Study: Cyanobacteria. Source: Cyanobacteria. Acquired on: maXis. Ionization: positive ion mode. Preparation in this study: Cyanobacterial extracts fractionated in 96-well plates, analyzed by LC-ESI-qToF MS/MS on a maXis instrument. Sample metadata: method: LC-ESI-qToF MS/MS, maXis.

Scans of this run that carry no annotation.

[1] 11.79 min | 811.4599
```
146.116  13
147.139  10
158.972  14
195.098  11
200.946  10
218.919  9
226.955  21
232.906  9
263.129  9
265.955  9
269.963  8
395.220  11
468.408  11
495.593  9
522.594  8
554.567  10
557.232  11
570.836  9
583.255  20
585.270  17
591.496  13
597.377  12
608.878  10
650.846  9
662.413  9
679.601  9
743.464  8
745.473  8
762.623  9
807.482  9
807.626  9
808.560  9
809.072  11
809.527  9
809.581  16
811.460  100
```

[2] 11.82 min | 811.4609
```
146.117  10
147.127  6
148.090  6
158.965  5
226.953  17
236.137  7
260.132  6
270.982  9
294.935  5
300.880  6
362.929  6
375.919  7
395.188  6
430.909  8
461.435  5
476.376  7
551.394  6
555.209  11
556.223  7
566.870  7
583.243  13
584.243  6
584.284  8
597.265  5
641.134  5
646.057  7
648.401  5
717.878  7
806.521  5
807.524  11
808.410  5
808.627  9
809.428  7
809.543  13
811.461  100
```

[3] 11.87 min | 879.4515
```
174.953  12
201.070  10
215.186  9
225.781  10
226.950  28
228.956  10
232.906  10
235.180  10
294.941  10
344.221  10
358.178  10
383.338  9
385.015  9
430.911  19
441.175  11
494.580  17
511.551  9
513.421  10
523.591  14
527.981  9
564.393  9
576.476  9
584.251  14
641.139  11
674.485  17
676.865  11
743.514  9
811.460  100
812.464  22
813.464  14
815.687  11
831.503  9
864.579  10
875.608  10
876.623  11
879.456  81
```

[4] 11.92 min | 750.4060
```
48.060  4
113.133  3
124.118  3
135.003  4
158.964  3
205.796  4
226.951  7
239.234  5
276.940  3
313.274  9
469.278  5
494.564  11
495.568  5
496.577  3
497.309  22
498.314  7
519.069  4
521.223  3
525.344  5
551.511  3
653.326  4
656.311  4
693.308  4
693.359  4
709.379  100
710.381  36
711.381  33
712.382  17
713.385  4
746.664  3
746.841  6
747.445  10
747.566  4
747.831  4
748.445  8
750.398  5
```

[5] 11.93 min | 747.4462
```
199.153  3
226.953  7
235.092  3
270.306  3
285.238  3
314.283  3
333.211  3
341.336  4
441.297  5
450.014  3
453.250  3
475.152  3
479.269  3
494.566  12
495.560  5
497.767  3
503.395  3
521.234  3
535.276  4
682.471  3
693.340  4
709.074  3
709.378  100
710.198  3
710.383  28
710.536  4
711.376  32
711.525  3
712.377  5
719.489  3
731.648  4
743.499  4
744.577  3
744.832  4
745.218  3
747.442  13
```

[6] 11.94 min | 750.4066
```
203.049  2
226.951  3
257.246  3
285.241  3
313.277  3
362.923  3
430.915  2
469.275  8
470.282  2
494.562  11
495.568  3
497.309  16
498.309  4
498.896  2
525.341  3
551.505  2
694.366  2
708.545  2
709.381  100
710.384  45
711.380  56
712.380  30
713.386  7
746.842  3
747.449  4
747.846  3
748.454  4
748.495  2
748.556  3
748.567  3
748.827  3
750.411  6
```

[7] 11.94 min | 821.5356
```
99.043  9
184.171  8
205.055  8
226.950  8
243.086  9
251.092  8
259.080  9
275.059  7
301.170  7
313.267  8
343.133  7
354.263  8
405.289  8
441.300  9
466.532  8
469.277  7
482.302  8
494.569  20
497.308  18
498.317  8
498.402  10
500.331  9
525.333  13
548.891  8
565.333  8
592.789  8
651.450  12
753.546  100
754.551  50
755.548  31
775.531  9
811.491  8
818.511  10
818.612  9
818.770  7
819.633  19
```

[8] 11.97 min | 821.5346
```
142.123  8
196.181  7
216.927  9
218.928  7
226.948  8
236.142  7
259.071  7
277.129  7
312.130  7
313.232  7
345.267  8
353.081  7
362.928  12
383.279  8
389.845  7
406.288  7
413.200  7
497.306  26
498.305  13
522.598  7
523.590  7
567.379  8
567.631  8
604.549  7
635.401  7
650.450  7
691.415  8
753.545  100
753.871  7
754.548  51
755.555  16
775.535  14
776.548  7
817.537  7
818.659  8
819.536  7
```

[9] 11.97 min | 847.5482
```
146.117  13
158.962  9
165.043  9
182.184  9
198.976  9
226.952  12
227.957  9
259.090  10
351.224  9
362.925  17
371.272  11
430.916  14
447.905  9
494.569  10
497.308  15
507.144  10
524.329  17
524.365  10
643.408  14
677.792  12
745.582  9
777.558  11
778.524  10
778.990  12
779.560  100
780.566  75
781.577  20
782.499  9
801.540  12
808.000  15
843.500  12
844.605  15
844.666  13
844.723  9
845.090  9
845.657  14
```

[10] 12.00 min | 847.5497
```
173.159  5
182.186  4
226.071  4
227.951  4
259.079  4
274.000  6
281.069  5
356.188  5
357.271  4
407.268  4
494.564  11
497.310  18
498.313  9
499.247  4
523.337  10
536.614  4
546.852  5
564.322  4
613.366  5
638.400  4
638.964  4
647.484  5
704.497  4
711.100  4
714.991  4
779.562  100
780.569  59
780.676  4
781.573  14
782.575  6
783.575  4
785.554  4
801.549  6
825.757  4
844.592  5
845.529  4
```

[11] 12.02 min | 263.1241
```
194.076  6
216.951  5
219.855  5
248.121  5
252.862  5
260.987  5
261.064  5
261.130  26
263.125  100
```

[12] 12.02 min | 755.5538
```
185.042  4
212.207  4
216.921  3
226.945  3
285.245  2
313.264  3
341.305  3
387.207  3
401.197  2
431.281  2
469.273  6
497.311  6
525.336  5
586.502  2
631.423  2
656.338  2
686.446  2
695.351  6
696.365  4
709.389  2
710.384  28
711.380  100
711.497  3
712.385  45
713.386  16
714.398  4
715.550  2
751.416  3
752.173  2
752.402  3
753.303  2
753.547  40
755.555  7
```

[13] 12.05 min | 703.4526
```
135.052  9
158.964  10
163.162  9
213.026  11
226.952  67
230.087  11
246.112  10
263.130  9
294.933  9
295.187  12
362.930  21
377.171  10
418.246  8
419.187  8
430.915  52
456.370  9
468.329  10
471.347  10
494.554  10
495.572  8
499.895  8
501.366  9
531.467  9
549.349  9
566.903  17
582.518  9
635.432  12
635.487  9
637.410  8
660.463  9
684.629  9
699.525  11
700.551  8
701.512  12
701.653  12
703.456  100
```

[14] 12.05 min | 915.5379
```
119.131  4
163.108  5
194.137  6
220.965  6
226.962  6
234.083  4
260.945  4
265.265  4
268.960  5
320.185  5
325.198  6
328.007  4
390.183  6
415.690  4
439.337  6
448.340  4
466.545  4
483.252  4
494.562  20
495.574  7
496.569  4
498.317  4
563.310  4
571.398  4
639.276  4
677.974  5
753.542  4
777.551  5
779.564  100
780.566  51
781.573  10
782.483  5
782.567  7
838.699  4
867.145  5
912.683  5
```

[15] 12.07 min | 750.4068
```
693.352  5
694.348  3
695.347  3
709.381  100
710.384  51
711.380  51
712.381  20
713.382  5
750.406  3
```

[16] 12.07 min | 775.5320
```
95.088  6
122.104  6
147.115  9
201.073  6
203.053  8
205.200  7
206.082  6
226.950  11
239.238  19
243.085  8
276.153  6
313.271  19
321.148  7
339.290  22
340.291  21
361.959  7
367.299  7
415.251  6
473.070  6
475.325  14
494.569  16
497.305  100
498.313  21
522.582  6
523.321  89
524.325  23
525.332  8
578.502  7
613.484  6
685.285  6
687.519  6
704.498  7
766.967  6
773.355  28
773.593  6
775.536  41
```

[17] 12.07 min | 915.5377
```
140.099  6
142.073  5
146.117  10
158.971  5
245.161  5
277.132  5
320.232  6
339.288  5
413.218  5
420.892  5
437.217  5
494.565  13
496.558  5
497.312  8
498.329  6
503.373  6
522.599  5
523.326  12
524.318  7
592.804  5
630.345  7
639.477  5
657.995  5
662.466  6
690.573  5
736.524  7
769.957  5
777.542  6
779.561  100
779.682  10
779.813  5
780.567  55
781.573  6
911.590  6
911.815  6
913.789  6
```

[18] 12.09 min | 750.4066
```
693.350  4
694.352  3
695.346  3
709.381  100
710.383  46
711.381  53
712.383  19
713.384  4
750.405  3
```

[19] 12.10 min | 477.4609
```
96.080  34
164.185  27
226.955  29
227.260  34
228.266  27
242.274  32
252.251  29
256.295  39
289.030  32
362.928  24
415.373  29
472.056  27
475.323  100
475.375  42
475.777  29
477.466  95
```

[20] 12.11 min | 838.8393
```
158.962  26
226.952  89
227.954  11
294.935  10
299.074  11
346.207  11
362.923  27
401.931  10
430.915  40
493.328  11
494.314  10
494.566  11
498.899  31
566.891  100
583.249  27
634.872  48
658.449  11
701.885  12
702.862  100
703.877  16
704.497  13
728.454  10
766.542  11
770.860  14
770.940  13
771.410  11
780.556  11
792.738  10
801.309  15
802.930  13
830.201  10
835.289  10
836.452  13
836.524  10
836.585  12
836.698  10
```

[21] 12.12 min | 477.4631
```
115.074  37
243.936  37
263.123  49
464.402  42
474.810  43
475.320  100
475.373  70
477.460  62
```

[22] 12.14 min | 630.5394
```
131.085  6
155.067  6
158.965  26
216.925  6
226.950  64
265.271  6
283.313  6
305.179  5
326.874  6
334.105  6
342.208  6
357.143  6
362.925  40
373.277  20
388.293  6
418.991  5
421.286  6
430.912  65
458.873  5
491.856  6
498.898  17
545.028  6
548.337  6
561.384  7
566.888  9
572.235  6
587.401  6
611.538  6
627.535  7
627.759  6
628.083  8
628.568  17
628.677  7
628.773  7
628.906  6
630.536  100
```

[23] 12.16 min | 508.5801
```
226.956  6
270.317  6
283.175  7
302.986  8
371.168  6
441.294  6
451.789  6
454.492  8
505.357  7
505.515  12
506.423  6
506.576  5
508.581  100
```

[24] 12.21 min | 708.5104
```
212.201  5
226.949  4
298.227  5
363.182  4
373.211  4
383.142  7
385.143  5
430.756  4
439.204  26
440.206  12
495.264  100
496.270  33
496.314  5
497.275  4
498.277  4
551.327  30
552.334  15
581.984  6
607.390  11
608.389  5
641.385  4
663.452  59
664.460  26
665.462  13
677.331  4
704.418  4
704.498  5
704.814  5
705.109  4
705.485  7
705.554  4
706.153  7
706.510  6
706.581  11
706.670  6
708.511  47
```

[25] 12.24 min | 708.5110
```
226.948  3
280.182  2
364.924  2
383.147  2
384.143  2
439.207  6
440.196  4
441.214  2
442.216  2
495.264  33
495.598  2
496.270  10
497.184  2
497.264  5
507.185  2
551.327  20
552.330  6
553.331  4
568.836  2
570.727  2
607.395  10
608.392  5
642.430  2
642.540  4
663.452  58
663.584  2
664.456  35
665.454  8
666.463  3
705.419  3
705.469  3
706.400  3
706.481  6
706.578  4
706.820  4
708.510  100
```

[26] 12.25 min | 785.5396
```
118.121  16
118.136  8
119.127  13
121.086  9
122.096  100
123.093  46
124.088  15
191.080  8
226.948  8
231.998  7
327.931  8
348.295  7
353.264  10
362.936  7
366.947  10
445.714  7
447.901  9
452.289  8
495.271  12
539.254  10
579.265  9
595.506  9
596.439  8
649.446  9
650.440  10
663.451  9
665.496  8
685.428  34
686.436  24
687.553  8
688.448  8
703.431  8
721.525  7
738.799  8
783.402  8
783.572  8
```

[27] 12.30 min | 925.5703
```
158.961  6
166.029  7
218.922  7
226.951  22
237.147  6
242.924  8
261.135  7
263.123  35
264.127  12
265.109  8
265.206  6
266.124  7
266.186  7
313.278  6
341.946  6
362.923  9
404.973  6
430.914  8
590.804  7
624.820  7
624.854  11
634.865  8
649.468  8
650.846  7
664.515  8
669.295  9
737.641  7
778.346  7
783.407  8
787.814  7
789.991  7
844.512  8
922.009  100
922.204  8
923.007  50
925.557  11
```

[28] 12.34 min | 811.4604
```
100.112  2
146.117  53
146.186  2
147.091  3
147.119  5
148.123  4
150.127  4
226.951  5
242.938  2
273.176  3
329.025  2
362.930  3
369.150  2
474.385  2
496.653  2
555.222  11
556.222  4
557.201  2
566.907  2
583.251  16
584.253  5
585.256  3
617.513  2
640.526  2
675.416  3
720.605  2
721.593  4
723.606  2
766.123  2
770.520  2
791.668  3
808.684  10
809.422  3
809.526  4
809.675  3
811.461  100
```

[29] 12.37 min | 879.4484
```
137.093  10
148.926  9
217.103  15
226.951  18
230.930  11
294.940  9
322.876  9
345.038  8
361.961  10
368.959  8
403.021  8
404.240  9
441.304  13
495.566  9
555.226  23
583.259  31
597.246  9
623.437  8
665.490  10
691.629  8
717.446  8
747.474  8
810.415  8
811.202  12
811.456  100
812.461  33
813.458  23
814.484  9
816.869  9
835.312  9
840.699  8
853.821  8
863.701  8
875.627  9
877.665  13
879.449  85
```

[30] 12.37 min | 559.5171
```
190.923  6
226.949  6
257.108  6
278.715  7
305.190  8
307.157  6
312.331  6
330.853  7
352.889  10
362.924  8
420.876  6
495.380  6
502.342  7
519.368  6
526.806  6
556.359  8
557.449  6
557.530  4
559.515  100
```

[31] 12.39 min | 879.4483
```
158.963  9
170.976  7
217.109  7
311.150  8
317.218  10
326.131  9
345.024  8
362.931  14
393.943  8
437.150  8
443.267  11
469.231  11
469.288  8
471.109  9
494.561  10
502.525  11
503.427  9
555.224  12
557.204  9
566.233  8
583.254  16
584.243  11
610.505  7
674.466  13
676.478  8
688.529  9
778.624  8
790.526  7
811.458  100
812.464  29
813.465  31
814.530  8
823.733  10
877.622  14
877.687  10
879.454  26
```

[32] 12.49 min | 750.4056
```
161.124  5
171.138  5
226.951  6
273.141  6
345.249  7
388.832  5
420.912  8
430.913  5
449.301  6
494.561  10
495.568  8
496.578  5
511.579  5
537.408  5
541.392  7
565.798  6
593.420  5
617.875  5
624.850  9
661.461  5
685.598  5
693.086  6
693.352  10
694.355  8
695.430  6
696.349  9
709.380  100
710.385  37
711.380  30
712.391  12
713.376  10
714.129  5
728.465  5
746.844  7
747.846  5
747.965  5
```

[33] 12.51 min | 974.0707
```
226.950  20
309.135  4
314.269  4
336.934  4
362.924  19
407.247  4
430.919  19
432.953  4
435.719  4
462.842  4
472.916  4
492.386  4
494.565  100
495.570  35
496.573  11
498.896  14
499.905  6
559.513  4
566.906  7
637.410  4
654.940  4
678.450  4
702.859  8
703.467  4
703.863  6
770.847  10
811.459  6
818.497  4
837.494  4
838.841  13
839.489  6
839.833  5
861.562  4
909.490  4
928.416  4
971.678  5
```
